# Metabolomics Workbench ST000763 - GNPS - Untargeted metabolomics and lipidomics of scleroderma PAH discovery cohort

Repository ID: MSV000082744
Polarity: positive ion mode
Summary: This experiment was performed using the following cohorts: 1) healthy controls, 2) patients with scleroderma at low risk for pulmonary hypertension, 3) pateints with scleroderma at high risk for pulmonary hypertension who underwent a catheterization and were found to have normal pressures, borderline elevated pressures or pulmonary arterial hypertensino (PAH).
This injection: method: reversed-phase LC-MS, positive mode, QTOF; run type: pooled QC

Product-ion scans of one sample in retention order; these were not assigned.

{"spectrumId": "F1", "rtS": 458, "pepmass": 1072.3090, "mz_array": [221.082, 266.999, 281.050, 297.081, 341.016, 355.068, 371.101, 429.088, 445.118, 503.107, 519.137, 577.124, 1037.266, 1072.302], "intensity_array": [12, 16, 49, 11, 46, 164, 142, 109, 110, 52, 21, 14, 120, 1000]}

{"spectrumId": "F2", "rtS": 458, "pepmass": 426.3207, "mz_array": [86.099, 118.914, 149.135, 162.945, 222.017, 240.028, 264.262, 264.279, 307.193, 307.209, 374.386, 404.306, 417.313, 426.319], "intensity_array": [25, 12, 9, 144, 61, 11, 124, 41, 6, 13, 7, 65, 194, 1000]}

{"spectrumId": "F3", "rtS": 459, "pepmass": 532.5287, "mz_array": [57.078, 89.062, 115.022, 133.091, 143.016, 151.096, 177.111, 329.215, 333.303, 347.221, 347.311, 515.365, 515.414, 532.529], "intensity_array": [54, 70, 48, 82, 452, 344, 47, 419, 81, 83, 74, 141, 1000, 954]}

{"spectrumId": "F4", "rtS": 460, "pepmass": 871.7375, "mz_array": [184.073, 813.683, 871.735], "intensity_array": [166, 1000, 167]}

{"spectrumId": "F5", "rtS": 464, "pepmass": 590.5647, "mz_array": [89.060, 133.086, 177.118, 195.122, 200.238, 291.239, 308.291, 309.271, 310.312, 326.296, 328.323, 447.344, 573.418, 590.562], "intensity_array": [18, 34, 7, 127, 17, 9, 15, 10, 135, 12, 51, 26, 13, 1000]}

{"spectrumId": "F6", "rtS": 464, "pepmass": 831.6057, "mz_array": [184.073, 385.275, 386.278, 446.336, 607.565, 652.603, 690.587, 772.607, 773.606, 773.639, 776.589, 813.664, 826.671, 831.612], "intensity_array": [458, 81, 79, 62, 97, 55, 67, 47, 63, 119, 56, 47, 78, 1000]}

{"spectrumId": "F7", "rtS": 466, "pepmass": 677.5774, "mz_array": [59.062, 59.069, 308.224, 309.223, 407.254, 579.530, 579.560, 677.575], "intensity_array": [195, 120, 70, 70, 81, 1000, 225, 561]}

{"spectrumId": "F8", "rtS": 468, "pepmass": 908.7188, "mz_array": [184.073, 850.667, 908.715], "intensity_array": [83, 1000, 225]}

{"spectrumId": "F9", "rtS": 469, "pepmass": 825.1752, "mz_array": [184.074, 185.073, 641.610, 652.585, 653.610, 765.587, 766.560, 776.588, 777.583, 811.659, 812.680, 813.684, 814.690, 825.169], "intensity_array": [432, 37, 87, 82, 78, 195, 70, 324, 226, 146, 53, 1000, 937, 445]}

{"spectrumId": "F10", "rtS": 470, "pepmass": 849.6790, "mz_array": [184.074, 666.614, 790.605, 849.675], "intensity_array": [11, 102, 184, 1000]}

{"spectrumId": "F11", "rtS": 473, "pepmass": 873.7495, "mz_array": [184.072, 690.579, 786.592, 786.642, 801.664, 813.588, 814.581, 814.692, 815.691], "intensity_array": [227, 53, 178, 45, 32, 37, 490, 78, 1000]}

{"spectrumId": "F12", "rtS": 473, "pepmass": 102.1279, "mz_array": [58.067, 60.048, 60.085, 74.099, 102.130], "intensity_array": [68, 452, 264, 45, 1000]}

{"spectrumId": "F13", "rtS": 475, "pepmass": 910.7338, "mz_array": [184.071, 811.463, 825.666, 852.624, 852.678], "intensity_array": [100, 49, 49, 34, 1000]}

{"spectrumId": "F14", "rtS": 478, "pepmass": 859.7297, "mz_array": [184.073, 758.566, 772.616, 801.683], "intensity_array": [254, 48, 30, 1000]}

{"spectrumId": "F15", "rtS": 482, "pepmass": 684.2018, "mz_array": [147.065, 207.032, 221.084, 267.001, 281.050, 295.104, 341.017, 355.070, 400.985, 429.089, 475.001, 489.053, 684.202], "intensity_array": [17, 31, 48, 22, 36, 15, 189, 121, 19, 306, 10, 12, 1000]}

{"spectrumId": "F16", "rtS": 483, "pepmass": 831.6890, "mz_array": [184.073, 185.076, 651.646, 668.647, 669.654, 732.498, 775.552, 796.607, 796.645, 796.665, 823.687, 825.657, 825.682, 831.687], "intensity_array": [117, 19, 57, 22, 65, 29, 28, 15, 24, 33, 22, 13, 13, 1000]}

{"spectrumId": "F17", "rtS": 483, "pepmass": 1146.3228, "mz_array": [221.082, 281.047, 295.103, 341.018, 355.070, 371.101, 429.092, 445.124, 503.107, 519.143, 873.207, 1111.236, 1111.291, 1146.318], "intensity_array": [20, 31, 18, 20, 108, 133, 100, 77, 29, 33, 22, 23, 74, 1000]}

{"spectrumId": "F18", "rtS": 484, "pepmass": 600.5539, "mz_array": [299.256, 313.275, 327.290, 341.311, 369.341, 383.317, 415.253, 439.384, 565.516], "intensity_array": [38, 156, 188, 33, 42, 83, 50, 35, 1000]}

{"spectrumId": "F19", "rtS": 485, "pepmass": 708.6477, "mz_array": [88.080, 88.113, 495.274, 593.538, 603.591, 607.398, 621.590, 663.452, 667.269, 690.544, 691.568, 708.649], "intensity_array": [24, 657, 27, 39, 27, 21, 31, 93, 21, 33, 29, 1000]}

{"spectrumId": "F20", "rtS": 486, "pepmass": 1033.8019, "mz_array": [413.265, 643.526, 1033.798], "intensity_array": [346, 1000, 464]}

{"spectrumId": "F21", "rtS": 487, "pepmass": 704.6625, "mz_array": [59.063, 184.073, 185.077, 317.209, 318.214, 335.221, 336.231, 369.354, 370.358, 589.541, 628.609, 644.529, 686.570, 704.664], "intensity_array": [72, 189, 11, 23, 31, 29, 20, 52, 99, 12, 13, 12, 21, 1000]}

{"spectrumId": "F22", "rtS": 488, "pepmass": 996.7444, "mz_array": [603.519, 655.501, 671.496, 815.695, 833.565, 837.685, 838.694, 877.584, 913.489, 914.669, 935.657, 936.651, 979.709, 996.735], "intensity_array": [53, 50, 74, 66, 70, 105, 51, 56, 42, 69, 100, 1000, 383, 859]}

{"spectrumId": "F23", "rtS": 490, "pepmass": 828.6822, "mz_array": [184.074, 264.269, 618.621, 630.619, 632.634, 648.629, 666.638, 810.682, 828.688], "intensity_array": [123, 85, 37, 211, 34, 261, 25, 634, 1000]}

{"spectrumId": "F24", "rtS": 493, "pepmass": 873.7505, "mz_array": [184.074, 786.594, 815.698], "intensity_array": [151, 39, 1000]}

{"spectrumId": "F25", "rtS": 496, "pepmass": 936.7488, "mz_array": [184.073, 792.620, 851.693, 878.698], "intensity_array": [61, 55, 260, 1000]}

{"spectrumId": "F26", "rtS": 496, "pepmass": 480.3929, "mz_array": [88.113, 89.116, 90.120, 463.389, 480.393], "intensity_array": [1000, 364, 33, 35, 841]}

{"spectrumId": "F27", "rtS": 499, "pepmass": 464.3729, "mz_array": [74.098, 84.083, 88.114, 162.946, 185.156, 341.008, 343.013, 425.346, 431.073, 431.098, 434.332, 434.363, 447.322, 464.371], "intensity_array": [1000, 33, 85, 31, 66, 45, 45, 75, 113, 76, 296, 51, 51, 656]}

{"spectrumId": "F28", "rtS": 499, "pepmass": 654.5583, "mz_array": [355.285, 381.300, 383.311, 409.333, 411.352, 437.362, 465.398, 467.405, 493.424, 521.458, 549.488, 577.519, 619.565, 654.566], "intensity_array": [352, 199, 95, 134, 57, 207, 177, 73, 90, 136, 59, 82, 96, 1000]}

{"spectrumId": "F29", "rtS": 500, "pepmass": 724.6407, "mz_array": [88.114, 102.130, 283.286, 313.270, 369.337, 369.357, 493.421, 511.247, 619.618, 664.462, 689.501, 706.538, 707.487, 724.638], "intensity_array": [180, 17, 28, 15, 32, 16, 26, 40, 21, 108, 35, 13, 27, 1000]}

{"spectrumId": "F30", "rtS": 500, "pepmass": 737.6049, "mz_array": [59.064, 369.351, 370.357, 431.284, 432.281, 579.540, 586.481, 617.596, 677.518, 684.553, 702.566, 702.586, 720.594, 737.612], "intensity_array": [57, 72, 50, 36, 39, 187, 49, 31, 46, 39, 105, 30, 40, 1000]}

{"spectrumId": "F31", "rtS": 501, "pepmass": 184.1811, "mz_array": [59.065, 82.997, 101.007, 101.106, 124.029, 184.183], "intensity_array": [102, 242, 223, 773, 49, 1000]}

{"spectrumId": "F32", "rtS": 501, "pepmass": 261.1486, "mz_array": [59.063, 98.978, 99.981, 101.008, 140.005, 140.965, 141.006, 141.034, 141.044, 159.038, 159.975, 160.041, 201.099], "intensity_array": [87, 1000, 265, 114, 269, 45, 180, 90, 45, 382, 96, 191, 107]}

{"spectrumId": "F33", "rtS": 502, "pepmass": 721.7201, "mz_array": [59.064, 88.114, 264.263, 369.352, 370.362, 451.223, 580.536, 604.601, 620.529, 622.601, 630.624, 648.631, 661.481, 721.718], "intensity_array": [160, 213, 254, 183, 253, 90, 222, 571, 123, 151, 114, 138, 91, 1000]}

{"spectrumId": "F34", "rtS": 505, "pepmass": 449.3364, "mz_array": [59.063, 449.336], "intensity_array": [698, 1000]}

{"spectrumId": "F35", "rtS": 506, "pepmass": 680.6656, "mz_array": [59.064, 381.298, 383.314, 409.329, 463.377, 491.408, 519.439, 547.473, 575.502, 603.528, 604.601, 607.386, 663.449, 680.664], "intensity_array": [139, 238, 153, 50, 99, 41, 71, 47, 56, 50, 41, 55, 165, 1000]}

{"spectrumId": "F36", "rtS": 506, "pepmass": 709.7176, "mz_array": [88.113, 264.268, 586.583, 604.600, 622.611, 709.717], "intensity_array": [331, 33, 14, 201, 67, 1000]}

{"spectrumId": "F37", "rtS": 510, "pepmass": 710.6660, "mz_array": [88.113, 89.115, 236.242, 282.280, 369.343, 381.357, 575.589, 587.600, 605.584, 605.604, 623.618, 623.639, 628.608, 675.559], "intensity_array": [1000, 95, 60, 65, 121, 114, 70, 176, 72, 394, 59, 48, 146, 252]}

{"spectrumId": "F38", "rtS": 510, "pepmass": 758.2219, "mz_array": [147.065, 207.032, 221.085, 266.999, 281.051, 295.102, 326.965, 341.017, 355.070, 415.036, 429.087, 503.107, 741.188, 758.219], "intensity_array": [24, 21, 44, 10, 214, 11, 17, 97, 69, 55, 115, 170, 7, 1000]}

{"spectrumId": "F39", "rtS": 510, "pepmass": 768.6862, "mz_array": [88.113, 184.070, 282.279, 369.354, 389.303, 579.524, 604.431, 627.528, 666.486, 709.531, 751.562, 768.682], "intensity_array": [185, 14, 28, 8, 22, 6, 6, 23, 6, 11, 9, 1000]}

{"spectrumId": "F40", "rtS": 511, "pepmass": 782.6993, "mz_array": [101.110, 102.128, 184.073, 495.433, 599.471, 599.500, 697.621, 722.537, 723.487, 723.519, 747.645, 765.527, 765.623, 782.694], "intensity_array": [55, 223, 708, 53, 43, 132, 40, 40, 87, 66, 55, 73, 69, 1000]}

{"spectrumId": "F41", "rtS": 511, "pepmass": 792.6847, "mz_array": [88.113, 310.308, 385.276, 387.289, 491.368, 493.389, 495.404, 519.402, 577.517, 603.531, 641.551, 651.524, 732.576, 775.638], "intensity_array": [613, 174, 127, 101, 517, 1000, 422, 881, 417, 751, 241, 122, 76, 285]}

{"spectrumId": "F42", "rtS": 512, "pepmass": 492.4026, "mz_array": [102.130, 363.167, 475.294, 492.407], "intensity_array": [1000, 41, 114, 429]}

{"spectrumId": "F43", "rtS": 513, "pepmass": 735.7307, "mz_array": [88.114, 262.254, 612.602, 618.621, 630.616, 648.629, 735.733], "intensity_array": [308, 26, 15, 22, 213, 90, 1000]}

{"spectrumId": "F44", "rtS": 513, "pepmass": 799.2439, "mz_array": [59.062, 149.023, 391.280, 391.294, 392.292, 796.678, 799.243], "intensity_array": [68, 11, 69, 12, 18, 8, 1000]}

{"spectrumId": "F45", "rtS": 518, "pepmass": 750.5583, "mz_array": [88.113, 310.309, 360.191, 369.343, 369.360, 433.317, 434.320, 549.496, 644.631, 651.640, 668.667, 709.363, 748.206, 750.552], "intensity_array": [83, 32, 10, 19, 9, 8, 10, 12, 7, 10, 7, 159, 25, 1000]}

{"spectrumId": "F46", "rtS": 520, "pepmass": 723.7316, "mz_array": [88.113, 250.253, 264.266, 301.215, 320.230, 369.352, 370.356, 600.601, 618.615, 636.625, 663.448, 688.574, 706.578, 723.734], "intensity_array": [373, 14, 29, 11, 12, 217, 280, 16, 210, 75, 12, 34, 17, 1000]}

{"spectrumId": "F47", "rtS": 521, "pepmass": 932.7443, "mz_array": [184.073, 597.489, 601.523, 603.529, 613.482, 615.505, 617.508, 641.490, 773.651, 879.708, 879.734, 897.741, 915.711, 932.753], "intensity_array": [29, 39, 12, 34, 14, 55, 33, 14, 12, 19, 24, 129, 30, 1000]}

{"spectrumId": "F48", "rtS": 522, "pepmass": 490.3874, "mz_array": [83.091, 88.116, 100.113, 149.023, 490.386], "intensity_array": [78, 51, 708, 58, 1000]}

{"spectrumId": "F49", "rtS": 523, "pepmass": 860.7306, "mz_array": [259.207, 543.439, 547.472, 549.489, 569.463, 571.476, 597.489, 807.686, 825.695, 860.724], "intensity_array": [43, 43, 55, 117, 49, 59, 91, 52, 1000, 755]}

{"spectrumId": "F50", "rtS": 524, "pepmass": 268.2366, "mz_array": [84.082, 125.109, 126.090, 143.155, 149.105, 152.111, 167.152, 195.104, 209.167, 226.163, 226.170, 233.101, 251.190, 268.237], "intensity_array": [110, 224, 235, 1000, 73, 165, 187, 84, 384, 91, 91, 82, 127, 746]}

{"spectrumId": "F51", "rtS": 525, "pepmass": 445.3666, "mz_array": [59.065, 69.072, 88.109, 102.128, 185.122, 193.089, 428.380, 445.363], "intensity_array": [68, 49, 55, 30, 107, 27, 224, 1000]}

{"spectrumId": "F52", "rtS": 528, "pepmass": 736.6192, "mz_array": [88.115, 179.001, 369.341, 418.337, 431.281, 563.445, 564.460, 590.468, 683.560, 701.569, 719.397, 719.551, 719.588, 736.628], "intensity_array": [21, 67, 15, 39, 79, 23, 34, 35, 46, 189, 13, 19, 40, 1000]}

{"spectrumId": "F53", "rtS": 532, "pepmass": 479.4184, "mz_array": [88.113, 89.116], "intensity_array": [1000, 323]}

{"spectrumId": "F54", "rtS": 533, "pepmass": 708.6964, "mz_array": [59.063, 263.236, 409.332, 411.348, 435.348, 437.363, 463.381, 491.412, 519.438, 547.475, 575.503, 603.533, 632.636, 708.693], "intensity_array": [164, 13, 147, 246, 251, 30, 49, 28, 13, 43, 260, 65, 50, 1000]}

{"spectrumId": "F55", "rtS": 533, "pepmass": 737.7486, "mz_array": [88.114, 264.269, 614.624, 632.631, 650.643, 737.747], "intensity_array": [510, 65, 24, 343, 126, 1000]}

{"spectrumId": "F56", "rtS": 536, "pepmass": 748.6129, "mz_array": [88.114, 184.074, 363.265, 369.350, 369.361, 385.274, 432.350, 476.370, 492.368, 629.551, 688.575, 713.576, 731.645, 748.614], "intensity_array": [19, 25, 17, 63, 12, 11, 98, 10, 18, 14, 12, 12, 25, 1000]}

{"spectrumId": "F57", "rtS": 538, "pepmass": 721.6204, "mz_array": [59.063, 88.114, 335.218, 369.352, 370.355, 397.276, 451.221, 576.506, 580.525, 634.650, 686.566, 686.616, 704.564, 704.619], "intensity_array": [176, 1000, 100, 602, 731, 788, 243, 72, 162, 361, 88, 86, 168, 76]}

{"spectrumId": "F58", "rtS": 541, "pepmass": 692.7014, "mz_array": [59.062, 347.176, 348.179, 369.353, 403.241, 404.242, 459.299, 460.301, 577.516, 601.510, 657.577, 674.672, 675.652, 692.703], "intensity_array": [114, 221, 144, 271, 147, 162, 155, 145, 154, 158, 317, 123, 149, 1000]}

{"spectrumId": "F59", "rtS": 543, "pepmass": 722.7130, "mz_array": [59.063, 369.352, 423.350, 425.366, 449.364, 463.375, 477.399, 547.472, 561.489, 575.506, 589.524, 607.560, 704.682, 722.713], "intensity_array": [274, 97, 143, 386, 221, 151, 64, 74, 205, 191, 55, 88, 87, 1000]}

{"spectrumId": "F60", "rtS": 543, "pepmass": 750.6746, "mz_array": [88.083, 88.114, 369.347, 470.367, 709.385, 750.666], "intensity_array": [11, 324, 22, 10, 74, 1000]}

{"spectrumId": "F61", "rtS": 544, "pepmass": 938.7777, "mz_array": [311.238, 575.504, 577.510, 601.517, 621.488, 623.502, 647.501, 903.740, 938.772], "intensity_array": [37, 148, 39, 293, 62, 104, 101, 1000, 818]}

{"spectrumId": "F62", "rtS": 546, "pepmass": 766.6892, "mz_array": [74.098, 88.115, 100.113, 102.129, 167.074, 184.074, 535.474, 566.442, 581.541, 679.566, 679.602, 707.508, 748.700, 766.696], "intensity_array": [20, 39, 34, 220, 18, 30, 20, 20, 63, 253, 28, 19, 19, 1000]}

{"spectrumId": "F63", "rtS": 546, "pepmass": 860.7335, "mz_array": [277.218, 547.474, 549.486, 561.450, 563.465, 573.491, 587.466, 589.478, 601.519, 603.535, 615.500, 825.700, 843.705, 860.728], "intensity_array": [47, 32, 142, 143, 59, 32, 170, 73, 39, 43, 116, 50, 425, 1000]}

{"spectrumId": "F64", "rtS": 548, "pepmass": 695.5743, "mz_array": [309.241, 327.244, 369.352, 580.537, 695.580], "intensity_array": [30, 74, 362, 746, 1000]}

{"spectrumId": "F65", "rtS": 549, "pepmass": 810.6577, "mz_array": [184.073, 465.391, 489.387, 495.439, 523.464, 537.445, 537.466, 565.472, 623.497, 627.546, 728.560, 751.545, 793.630, 810.664], "intensity_array": [418, 140, 34, 51, 79, 114, 35, 58, 69, 35, 33, 70, 56, 1000]}

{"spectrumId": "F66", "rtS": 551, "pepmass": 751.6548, "mz_array": [59.063, 88.112, 89.116, 348.157, 365.148, 383.167, 383.326, 523.459, 545.450, 552.517, 683.652, 710.391, 716.581, 751.651], "intensity_array": [95, 140, 27, 44, 202, 109, 25, 72, 59, 52, 25, 101, 68, 1000]}

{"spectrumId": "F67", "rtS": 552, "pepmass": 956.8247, "mz_array": [88.114, 577.513, 603.533, 605.556, 639.498, 645.484, 647.500, 657.505, 683.511, 921.746, 921.798, 939.707, 939.783, 956.814], "intensity_array": [46, 32, 103, 13, 25, 17, 19, 14, 18, 45, 12, 19, 12, 1000]}

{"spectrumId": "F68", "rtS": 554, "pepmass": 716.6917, "mz_array": [59.064, 88.111, 430.361, 575.501, 609.272, 699.592, 716.691], "intensity_array": [205, 7, 6, 13, 6, 9, 1000]}

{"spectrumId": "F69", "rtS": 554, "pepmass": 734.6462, "mz_array": [149.095, 184.073, 356.980, 365.205, 366.224, 367.336, 369.343, 370.357, 461.364, 495.435, 551.500, 609.263, 699.632, 717.716], "intensity_array": [49, 76, 63, 41, 44, 48, 254, 73, 210, 59, 1000, 74, 95, 71]}

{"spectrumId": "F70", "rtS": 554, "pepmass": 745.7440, "mz_array": [88.114, 687.563, 745.737], "intensity_array": [699, 82, 1000]}

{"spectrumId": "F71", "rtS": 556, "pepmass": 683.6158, "mz_array": [279.233, 367.338, 368.341, 369.353, 370.356, 648.580], "intensity_array": [32, 157, 230, 657, 1000, 408]}

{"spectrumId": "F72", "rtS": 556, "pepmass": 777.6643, "mz_array": [59.063, 88.113, 89.121, 264.267, 369.355, 370.357, 549.493, 575.486, 660.689, 717.444, 717.468, 717.574, 759.616, 777.665], "intensity_array": [64, 29, 12, 28, 23, 38, 11, 18, 19, 20, 26, 26, 20, 1000]}

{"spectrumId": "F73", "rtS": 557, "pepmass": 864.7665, "mz_array": [549.487, 551.504, 564.466, 565.481, 573.488, 575.498, 576.506, 577.510, 590.490, 591.493, 619.520, 829.729, 847.726, 864.758], "intensity_array": [43, 167, 35, 115, 170, 40, 55, 136, 46, 147, 37, 443, 41, 1000]}

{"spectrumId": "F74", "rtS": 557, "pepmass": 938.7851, "mz_array": [309.222, 339.290, 575.503, 577.518, 601.519, 603.534, 617.505, 619.471, 621.486, 623.501, 625.517, 647.500, 903.741, 921.748], "intensity_array": [54, 30, 149, 844, 196, 91, 45, 89, 136, 73, 39, 82, 1000, 152]}

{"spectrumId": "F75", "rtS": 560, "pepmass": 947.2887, "mz_array": [59.063, 883.753, 947.283], "intensity_array": [43, 6, 1000]}

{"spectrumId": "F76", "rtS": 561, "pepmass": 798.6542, "mz_array": [149.023, 161.135, 184.074, 279.160, 391.285, 501.393, 525.394, 527.409, 575.505, 713.583, 736.566, 798.656], "intensity_array": [34, 24, 16, 16, 221, 112, 139, 51, 429, 64, 23, 1000]}

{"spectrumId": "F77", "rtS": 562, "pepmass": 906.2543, "mz_array": [221.085, 281.053, 295.101, 341.020, 355.071, 400.985, 415.036, 429.091, 503.110, 577.513, 603.539, 870.765, 889.231, 906.259], "intensity_array": [38, 46, 12, 49, 126, 10, 14, 180, 25, 10, 11, 20, 15, 1000]}

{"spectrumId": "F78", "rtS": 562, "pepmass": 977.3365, "mz_array": [88.115, 89.116, 657.475, 658.463, 705.503, 717.598, 819.639, 875.707, 895.740, 912.478, 919.679, 919.731, 924.509, 977.334], "intensity_array": [256, 52, 27, 16, 28, 19, 20, 21, 143, 123, 21, 66, 21, 1000]}

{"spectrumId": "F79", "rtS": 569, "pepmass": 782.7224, "mz_array": [88.114, 184.073, 223.043, 495.450, 523.475, 551.501, 579.540, 599.497, 723.485, 747.616, 747.660], "intensity_array": [465, 1000, 37, 71, 79, 377, 107, 144, 319, 163, 59]}

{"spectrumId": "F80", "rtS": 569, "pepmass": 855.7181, "mz_array": [59.064, 184.072, 558.467, 577.523, 599.504, 600.502, 770.630, 771.653, 819.632, 819.670, 838.670, 855.711], "intensity_array": [40, 9, 6, 5, 12, 28, 147, 6, 7, 14, 24, 1000]}

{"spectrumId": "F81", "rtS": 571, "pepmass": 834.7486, "mz_array": [88.114, 521.457, 547.475, 549.486, 575.504, 577.520, 603.535, 817.689, 834.749], "intensity_array": [296, 11, 48, 34, 354, 23, 173, 17, 1000]}

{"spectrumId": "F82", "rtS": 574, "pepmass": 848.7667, "mz_array": [88.114, 100.113, 101.110, 102.128, 519.441, 539.489, 575.500, 577.510, 761.587, 830.762, 831.661, 831.744, 846.663, 848.761], "intensity_array": [10, 9, 14, 200, 13, 14, 57, 11, 31, 11, 38, 13, 11, 1000]}

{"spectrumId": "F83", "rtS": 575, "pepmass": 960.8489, "mz_array": [88.114, 613.484, 625.515, 647.503, 649.518, 663.503, 796.637, 924.761, 925.761, 925.791, 943.723, 943.753, 943.828, 960.845], "intensity_array": [57, 20, 32, 38, 176, 12, 21, 12, 29, 42, 39, 21, 15, 1000]}

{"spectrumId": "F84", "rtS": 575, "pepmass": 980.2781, "mz_array": [147.066, 207.033, 221.085, 281.051, 295.104, 341.018, 355.071, 369.123, 415.035, 429.090, 503.108, 963.250, 963.726, 980.276], "intensity_array": [8, 12, 42, 95, 17, 46, 92, 10, 27, 144, 118, 21, 50, 1000]}

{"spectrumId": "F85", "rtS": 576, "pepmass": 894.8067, "mz_array": [261.222, 575.500, 577.518, 579.534, 595.469, 596.473, 597.482, 598.490, 599.493, 601.513, 603.534, 859.709, 859.761, 877.718], "intensity_array": [55, 92, 561, 108, 147, 364, 761, 946, 932, 46, 277, 103, 137, 1000]}

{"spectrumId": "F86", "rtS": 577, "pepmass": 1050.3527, "mz_array": [88.113, 184.073, 470.145, 729.520, 793.635, 821.651, 822.654, 999.833, 1015.822, 1050.357], "intensity_array": [246, 140, 10, 12, 21, 17, 31, 14, 19, 1000]}

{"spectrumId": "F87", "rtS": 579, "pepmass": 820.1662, "mz_array": [515.712, 516.722, 517.728, 519.438, 520.439, 521.453, 522.453, 545.457, 599.500, 601.501, 602.500, 611.881, 802.685, 816.684], "intensity_array": [276, 494, 393, 867, 516, 1000, 675, 287, 550, 789, 500, 382, 728, 213]}

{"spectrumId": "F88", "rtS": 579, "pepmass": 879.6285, "mz_array": [184.075, 533.451, 533.465, 557.456, 560.483, 579.503, 580.483, 622.489, 797.652, 819.429, 821.663, 835.608, 862.677, 879.621], "intensity_array": [39, 50, 47, 54, 55, 35, 42, 97, 33, 83, 879, 33, 90, 1000]}

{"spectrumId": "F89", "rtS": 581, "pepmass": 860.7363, "mz_array": [88.113, 313.276, 549.487, 551.504, 573.479, 575.501, 577.518, 587.465, 601.520, 843.705, 860.728], "intensity_array": [39, 14, 323, 269, 15, 28, 86, 36, 12, 105, 1000]}

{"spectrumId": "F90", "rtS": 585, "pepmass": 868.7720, "mz_array": [261.222, 263.238, 311.259, 317.248, 337.275, 523.452, 569.456, 571.472, 573.487, 575.501, 597.487, 599.503, 833.703, 851.712], "intensity_array": [73, 31, 32, 33, 38, 31, 40, 1000, 893, 34, 895, 269, 112, 777]}

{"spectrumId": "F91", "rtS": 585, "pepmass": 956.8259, "mz_array": [88.113, 571.482, 597.487, 601.527, 619.569, 871.643, 871.682, 873.702, 874.694, 897.678, 898.701, 921.787, 939.741, 956.819], "intensity_array": [75, 10, 15, 10, 11, 12, 25, 11, 259, 9, 35, 13, 10, 1000]}
